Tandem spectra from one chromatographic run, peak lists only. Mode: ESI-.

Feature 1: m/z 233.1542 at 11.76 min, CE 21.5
[233.1541,999] [219.0074,37] [210.1491,17] [131.8864,16] [109.1005,14] [109.0637,15] [83.0487,30] [69.0360,15]

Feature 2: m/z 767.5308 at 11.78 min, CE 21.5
[767.5378,771] [596.7394,18] [511.2910,34] [505.3122,65] [504.3091,37] [445.8008,17] [435.6901,18] [410.6695,15] [293.7168,17] [282.2520,47] [281.2483,48] [280.2363,672] [279.2641,32] [279.2328,999] [279.2005,23] [278.2197,34] [277.2175,39] [255.2325,50] [217.0614,13] [168.0411,22] [150.8143,14] [111.0479,14] [90.0369,15] [69.9341,12] [64.0016,13]

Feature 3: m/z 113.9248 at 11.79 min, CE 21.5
[113.9248,972] [97.9294,124] [69.9976,767] [68.9941,999]

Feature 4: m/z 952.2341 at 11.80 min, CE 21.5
[837.3870,97] [684.9258,82] [640.6351,95] [600.3919,94] [525.9385,100] [336.0978,94] [297.0471,126] [285.2327,78] [239.0591,372] [224.0288,129] [223.0274,316] [166.0389,164] [165.0395,999] [91.0206,948]

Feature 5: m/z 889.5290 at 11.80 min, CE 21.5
[887.4587,32] [259.2853,28] [158.9743,37] [112.9842,999] [92.0185,25] [68.9942,161]

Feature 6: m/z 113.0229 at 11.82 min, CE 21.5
[68.9942,999] [59.0487,11]

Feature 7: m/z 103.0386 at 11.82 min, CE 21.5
[103.0386,458] [59.0486,203] [57.0330,999]

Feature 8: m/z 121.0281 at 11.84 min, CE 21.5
[121.0281,999] [103.3854,36] [97.4618,37] [97.3695,35] [94.0273,32] [71.1805,127] [71.1764,71] [65.9495,42]

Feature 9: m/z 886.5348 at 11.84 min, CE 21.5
[856.3738,18] [719.9279,20] [640.1685,19] [510.5452,21] [312.1770,16] [158.9744,999] [115.9193,393] [100.9321,180] [86.9580,15] [70.9142,30] [70.9100,90]

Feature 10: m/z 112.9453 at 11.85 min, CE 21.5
[70.8730,11] [68.9942,999] [59.0487,13]

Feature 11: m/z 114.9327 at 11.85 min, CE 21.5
[114.9327,999] [99.9241,606] [97.9297,81] [68.9942,527] [51.0499,70]

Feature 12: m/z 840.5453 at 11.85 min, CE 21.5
[689.0705,20] [646.4072,19] [559.7451,18] [273.1728,16] [267.3073,15] [258.1057,17] [231.9486,18] [112.9842,999] [71.0975,15] [68.9942,133]

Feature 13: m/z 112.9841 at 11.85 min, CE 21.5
[112.9842,103] [68.9942,999] [59.0487,13]

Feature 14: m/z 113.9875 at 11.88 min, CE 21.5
[113.9875,188] [97.9300,89] [86.9605,45] [69.9976,979] [68.9942,999]

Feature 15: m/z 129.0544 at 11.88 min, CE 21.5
[85.0282,343] [80.0131,302] [71.1802,762] [71.1759,999] [65.2596,255]

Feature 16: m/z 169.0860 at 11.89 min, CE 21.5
[169.0859,371] [125.0958,999] [71.1818,149] [71.1777,297] [52.0980,62]

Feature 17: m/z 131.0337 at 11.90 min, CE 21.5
[131.0335,509] [113.9249,999] [112.8770,266] [99.9244,632] [87.0436,940]

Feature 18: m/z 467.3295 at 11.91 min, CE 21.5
[467.3299,999] [442.4483,30] [423.3417,115] [212.1340,30] [159.0993,29] [79.9765,31] [51.9264,54]

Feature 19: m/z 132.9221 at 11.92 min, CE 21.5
[132.9221,229] [116.9194,50] [115.9193,999] [100.9319,45]

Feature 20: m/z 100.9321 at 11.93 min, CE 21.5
[100.9321,999] [71.0686,35] [71.0644,52] [55.9691,18] [54.0537,17]

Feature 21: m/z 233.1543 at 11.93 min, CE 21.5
[233.1543,999] [216.4706,17] [123.3199,17] [89.3438,16] [83.0483,16] [71.1819,28] [71.1777,64] [53.2712,15]

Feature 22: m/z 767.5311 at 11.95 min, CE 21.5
[767.5327,999] [531.2849,11] [529.2979,18] [511.2921,94] [282.2524,44] [281.2481,80] [280.2358,54] [279.2327,138] [278.2203,58] [277.2164,101] [255.2326,125] [248.8194,11] [129.9807,10] [75.0492,10]

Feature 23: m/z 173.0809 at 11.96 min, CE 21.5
[173.0808,999] [116.9266,91] [111.0804,475] [101.0767,74] [66.9546,72] [63.9363,71] [59.0122,101]

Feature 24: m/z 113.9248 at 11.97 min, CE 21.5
[113.9249,708] [97.9298,102] [69.9975,834] [68.9942,999]

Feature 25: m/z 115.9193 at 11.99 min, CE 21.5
[115.9193,999] [99.9243,103]

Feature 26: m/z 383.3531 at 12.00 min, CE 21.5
[383.3529,999] [337.3471,5]

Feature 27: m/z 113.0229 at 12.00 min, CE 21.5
[68.9942,999]

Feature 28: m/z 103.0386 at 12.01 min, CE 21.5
[103.0388,329] [100.9238,146] [59.0488,169] [57.0331,999]

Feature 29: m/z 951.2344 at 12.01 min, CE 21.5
[779.3314,56] [679.7283,74] [554.9140,56] [370.1197,52] [297.0487,62] [239.0599,369] [223.0281,511] [165.0399,999] [111.0644,43] [106.8690,46] [91.0205,736] [74.9891,58]

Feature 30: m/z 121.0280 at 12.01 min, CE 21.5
[121.0280,999] [108.1434,42] [95.1442,37] [91.0401,39] [90.3758,41] [70.5050,248] [53.3203,36]

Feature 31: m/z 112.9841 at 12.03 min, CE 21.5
[112.9842,103] [68.9942,999]

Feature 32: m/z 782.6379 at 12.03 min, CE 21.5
[722.7450,31] [722.6161,999] [722.4833,30] [678.9814,20] [617.0483,20] [565.1370,23] [296.3320,20] [204.0893,18] [183.1750,20] [141.9073,19] [68.8832,19] [59.9050,17]

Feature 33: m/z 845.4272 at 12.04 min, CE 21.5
[845.4256,999] [827.4144,93] [754.3885,63] [503.9167,37] [140.0349,41] [139.1422,34] [93.9392,62] [74.9572,32]

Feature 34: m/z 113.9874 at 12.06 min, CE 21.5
[113.9877,149] [97.9294,113] [69.9975,901] [68.9941,999] [65.9502,65] [59.0486,65] [51.0110,66]

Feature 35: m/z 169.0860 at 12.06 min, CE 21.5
[169.0858,298] [125.0957,999] [120.0434,61] [118.9749,65] [108.8854,61] [103.9803,61] [57.0783,58]

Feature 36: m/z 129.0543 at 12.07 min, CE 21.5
[123.5982,197] [94.8203,191] [85.0278,495] [71.1813,316] [71.1778,999] [59.8093,226] [58.0829,218]

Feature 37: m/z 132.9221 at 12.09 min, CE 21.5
[132.9221,234] [116.9196,48] [115.9192,999] [100.9321,65] [68.9772,493]

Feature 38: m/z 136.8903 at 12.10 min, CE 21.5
[136.8903,999] [119.9297,48] [93.0441,51] [93.0331,162]

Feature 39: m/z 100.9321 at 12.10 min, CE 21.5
[100.9320,999] [97.2653,45] [71.7073,26] [70.1771,56] [70.1730,171] [59.4991,23]

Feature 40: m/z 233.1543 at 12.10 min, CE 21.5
[233.1542,999] [188.9418,22] [83.0487,19] [82.9094,15] [71.0681,31] [71.0639,47]

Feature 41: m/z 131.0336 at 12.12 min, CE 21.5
[131.0336,424] [113.9247,999] [99.9236,281] [97.0207,241] [87.0435,816] [85.0642,323] [52.8938,226]

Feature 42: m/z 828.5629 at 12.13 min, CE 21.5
[828.5620,999] [769.7793,13] [768.5501,28] [539.2633,33] [377.2101,32] [288.2943,13] [241.2172,17] [241.0111,41] [219.2684,25] [195.2346,11] [138.8795,11] [112.9839,22] [92.0653,54]

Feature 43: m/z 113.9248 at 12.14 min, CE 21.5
[113.9247,999] [109.8971,81] [97.9302,78] [69.9976,866] [68.9943,989] [64.0923,76]

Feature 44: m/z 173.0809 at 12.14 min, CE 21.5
[173.0808,999] [115.9191,106] [111.0799,588] [64.0930,91] [59.0123,98]

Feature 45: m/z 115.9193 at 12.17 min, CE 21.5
[115.9193,999] [99.9243,123] [97.9295,6]

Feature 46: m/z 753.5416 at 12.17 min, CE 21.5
[753.5397,320] [666.5099,999] [424.2849,166] [395.2189,151] [395.1279,74] [377.2101,608] [288.2917,62] [241.2173,154] [233.1992,67]

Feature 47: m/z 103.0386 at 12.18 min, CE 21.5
[103.0385,200] [72.8859,130] [59.0486,221] [57.0331,999]

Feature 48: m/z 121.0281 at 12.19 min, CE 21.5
[121.0281,999] [70.7593,286] [68.9875,60] [68.9772,62]

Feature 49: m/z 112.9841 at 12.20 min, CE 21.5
[112.9841,96] [68.9942,999] [59.0487,11]

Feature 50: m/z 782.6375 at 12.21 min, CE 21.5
[722.6166,999] [722.4836,13] [617.3380,10] [219.0415,22]

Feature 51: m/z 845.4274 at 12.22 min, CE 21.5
[845.4250,999] [827.4173,120] [809.4131,38] [797.4093,22] [754.3827,38] [252.9200,21] [219.2571,23] [172.9533,25] [139.1565,18] [115.9195,16] [93.9393,54] [93.9336,30] [78.0544,20] [68.0196,14] [63.0714,14]

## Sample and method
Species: Solanum lycopersicum
Mass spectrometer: Thermo Q Exactive Plus Orbitrap
Study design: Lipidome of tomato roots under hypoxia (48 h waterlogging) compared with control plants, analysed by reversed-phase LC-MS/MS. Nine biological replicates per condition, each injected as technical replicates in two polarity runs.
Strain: Moneymaker
Extract: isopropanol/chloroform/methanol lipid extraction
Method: C30 reversed phase, negative mode
Material: roots
Treatment: hypoxia (48 h waterlogging)
Project: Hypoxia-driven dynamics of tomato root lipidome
